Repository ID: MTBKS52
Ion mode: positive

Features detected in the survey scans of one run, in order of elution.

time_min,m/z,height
14.06,245.889,2.8e1
14.06,137.967,1.0e1
14.06,606.604,8.1e0
14.07,223.997,3.4e1
14.08,443.343,9.1e0
14.08,399.333,6.6e0
14.09,101.072,1.6e1
14.09,378.372,1.0e1
14.10,186.000,8.6e0
14.11,506.257,1.3e1
14.11,149.026,7.1e0
14.11,158.971,1.1e1
14.11,117.967,9.1e0
14.11,280.240,8.9e0
14.11,527.437,7.1e0
14.12,270.105,4.3e1
14.12,702.551,1.4e1
14.12,100.962,1.1e1
14.12,542.201,9.1e0
14.12,102.098,7.1e0
14.12,171.156,4.1e0
14.13,271.108,2.1e1
14.13,138.980,1.3e1
14.13,337.274,1.3e1
14.13,114.022,1.0e1
14.13,178.994,7.2e0
14.15,141.001,3.7e1
14.15,101.075,2.4e1
14.15,101.508,1.4e1
14.15,747.608,6.6e0
14.16,141.989,4.2e1
14.16,115.969,2.8e1
14.16,279.234,2.3e1
14.16,337.159,5.1e0
14.18,165.992,2.1e1
14.18,117.962,7.1e0
14.19,144.988,1.4e1
14.19,101.013,1.2e1
14.19,487.363,1.1e1
14.20,291.115,1.0e1
